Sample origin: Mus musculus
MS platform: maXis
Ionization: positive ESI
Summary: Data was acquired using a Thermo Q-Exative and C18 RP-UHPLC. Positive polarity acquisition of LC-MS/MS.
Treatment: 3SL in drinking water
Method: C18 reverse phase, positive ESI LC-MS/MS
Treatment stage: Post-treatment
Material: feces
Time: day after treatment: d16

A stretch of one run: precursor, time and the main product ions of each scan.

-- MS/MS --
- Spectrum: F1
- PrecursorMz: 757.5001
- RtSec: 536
Mass  rel_int
101.1023  1
103.0384  1
115.0738  1
117.0909  3
152.0627  1
175.1365  1
264.1711  1
313.1617  1
324.1888  1
331.1660  1
447.2856  2
477.2967  1
505.2997  1
563.3340  1
601.8465  1
621.3931  2
639.4120  1
645.0932  2
679.4318  2
685.4128  1
705.5283  1
708.4543  2
708.7817  2
709.1711  1
721.9893  1
722.4839  1
728.5000  4
728.9919  3
729.4938  2
737.8107  3
738.1516  3
738.4749  2
752.8154  1
755.4445  2
755.7583  1
757.4986  100

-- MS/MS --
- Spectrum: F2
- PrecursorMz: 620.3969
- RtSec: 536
Mass  rel_int
115.0811  6
125.9928  6
175.1342  9
212.9135  7
243.9376  9
268.9833  7
289.9431  29
291.9386  8
311.9459  7
313.2014  7
329.9550  12
331.2019  7
331.9538  17
333.9444  8
336.9480  8
349.9709  7
351.9594  11
353.9502  9
354.9373  6
373.9660  9
393.9705  24
413.9780  17
415.9731  19
435.9762  6
447.2870  9
455.9843  31
475.9907  30
477.9889  49
493.9984  8
505.3355  8
540.0045  100
541.0051  22
542.0049  6
558.0137  38
559.0151  10
620.3940  90

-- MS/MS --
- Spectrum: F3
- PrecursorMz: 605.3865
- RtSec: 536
Mass  rel_int
99.0816  9
117.0873  10
133.0854  8
158.9616  7
184.8895  8
273.1795  10
305.1585  8
313.2036  8
319.1357  9
347.2126  9
365.2250  7
371.2402  7
375.1888  10
377.1801  8
378.1785  8
387.2286  7
389.2527  21
405.2393  8
424.7839  12
435.2469  7
447.2874  13
448.2913  10
466.7274  7
519.3365  8
548.3356  10
563.3770  9
586.0485  13
586.3920  9
603.4004  7
605.3876  100

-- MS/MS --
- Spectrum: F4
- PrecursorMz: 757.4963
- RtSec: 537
Mass  rel_int
117.0525  1
117.0914  2
157.1219  2
175.1281  2
197.1219  1
233.1761  1
244.1691  1
331.1670  3
389.2156  1
389.2427  2
447.2505  1
447.2896  2
458.8231  1
505.3305  2
563.3725  1
564.3458  1
621.4125  2
622.3853  1
635.5653  1
679.4403  1
703.4420  1
708.4725  1
728.4932  5
728.9897  4
729.4967  1
737.4757  1
753.5183  1
754.1501  1
754.4744  1
755.4481  2
757.4965  100

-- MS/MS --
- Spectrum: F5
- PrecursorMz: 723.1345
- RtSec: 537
Mass  rel_int
79.0536  7
102.0677  6
117.0927  13
133.0849  8
173.0924  6
175.1317  9
177.1103  6
305.1591  7
376.7179  7
380.7298  6
467.8176  7
475.8234  6
480.2786  6
493.2976  6
519.3166  9
591.8594  6
607.3900  8
609.4572  6
663.4525  9
664.1144  18
668.4290  13
669.1041  6
711.4346  7
719.4872  7
720.4737  17
720.5995  8
720.7676  8
720.9789  11
721.4845  45
723.1292  100

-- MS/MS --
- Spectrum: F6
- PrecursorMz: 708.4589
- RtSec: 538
Mass  rel_int
95.0837  6
97.0673  3
109.0748  3
117.0899  5
144.0759  4
188.1060  5
329.1833  4
379.1759  4
389.2343  5
389.7351  3
407.2335  5
434.2669  5
449.2718  4
451.2454  4
452.2479  4
455.2690  4
491.2806  4
493.2926  5
549.3541  4
559.3443  5
565.3432  4
593.3780  4
609.3787  4
648.7599  4
649.0957  5
653.4318  4
670.4556  9
670.9498  12
671.4595  5
672.7086  4
705.5074  3
706.4595  23
706.7771  4
708.4612  100

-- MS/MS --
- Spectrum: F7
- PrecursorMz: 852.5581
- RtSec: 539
Mass  rel_int
87.0423  2
103.0385  3
108.0853  3
110.1071  2
115.0744  2
117.0895  4
175.1319  5
186.1204  4
197.1136  2
205.8718  2
209.1022  2
223.1254  1
223.1521  1
233.1728  4
237.1564  2
302.1958  2
309.2157  1
350.7174  1
371.2447  2
389.2472  4
429.2829  2
447.2482  2
447.2874  4
505.3280  2
635.3519  2
637.3742  2
709.4234  1
738.5203  2
739.0067  2
823.5768  2
824.0640  3
824.5577  2
845.3807  2
849.5765  2
850.0797  2
852.5586  100

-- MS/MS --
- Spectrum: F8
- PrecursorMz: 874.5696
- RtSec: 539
Mass  rel_int
56.9659  3
87.0460  3
99.0804  2
108.0837  3
114.0382  3
115.0752  3
116.0810  2
117.0910  10
119.0924  2
147.0640  4
157.1031  2
160.0710  3
175.1307  3
177.1183  3
193.0984  3
205.1512  3
215.1418  3
333.1800  3
389.2694  3
391.1981  4
395.2649  4
411.2726  2
447.2881  10
506.7030  2
563.3719  3
679.4626  3
709.4780  2
734.1347  3
740.4526  2
776.5335  3
795.5255  3
798.5696  3
830.9042  3
862.1484  3
866.2878  3
874.5688  100

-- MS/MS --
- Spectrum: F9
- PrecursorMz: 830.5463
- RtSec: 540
Mass  rel_int
87.0464  1
99.0807  3
108.0864  1
115.0742  2
117.0892  1
157.0999  1
157.1218  1
164.0955  1
166.0868  1
175.1314  1
186.1210  1
233.1655  2
304.1489  1
361.1814  1
389.2554  2
419.2241  1
447.2912  1
448.3017  1
477.2629  1
505.3366  1
506.3311  2
563.3732  2
651.3890  1
652.3978  1
679.4720  1
709.4290  1
767.4785  2
775.8325  1
786.1700  1
786.8430  2
794.5358  1
801.5430  1
802.0441  1
802.5425  1
828.9516  1
830.5453  100

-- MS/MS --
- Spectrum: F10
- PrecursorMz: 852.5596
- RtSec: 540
Mass  rel_int
87.0463  1
99.0797  2
115.0762  3
117.0929  3
137.1039  1
157.0500  1
165.0800  2
175.1300  2
177.1151  2
186.1228  2
205.1112  1
206.1345  2
233.1768  2
313.1963  2
347.1667  2
389.2480  1
447.2876  2
503.3227  1
621.4184  1
638.3902  2
737.4788  2
737.5170  1
824.0499  2
825.0592  1
846.2563  1
850.5296  1
852.5587  100

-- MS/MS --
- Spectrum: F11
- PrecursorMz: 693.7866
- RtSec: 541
Mass  rel_int
104.0458  4
117.0930  5
133.0830  4
166.0844  4
177.1092  5
219.1629  3
343.2568  3
363.2217  3
389.2462  6
411.2497  4
429.2783  4
437.2372  4
448.2668  4
481.2569  4
491.2910  5
504.3166  4
549.3537  4
563.3744  3
612.7568  3
634.0900  8
635.0883  5
639.1002  4
690.7522  5
691.1025  5
691.7574  3
691.9697  4
692.0916  4
693.7820  100

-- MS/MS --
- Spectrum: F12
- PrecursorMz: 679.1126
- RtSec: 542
Mass  rel_int
89.0628  5
101.0983  3
117.0947  6
133.0852  4
140.0950  3
166.0930  5
172.1370  3
177.1123  4
233.1796  3
313.1996  3
331.1993  3
349.1826  6
361.2213  6
388.2395  3
447.2770  3
465.2590  3
469.2776  4
491.2703  4
527.3189  4
534.3417  3
579.3755  4
615.7325  5
620.4203  3
624.0948  5
653.4429  3
675.4728  3
676.0930  4
676.4237  7
677.4559  7
677.4693  3
679.1088  100
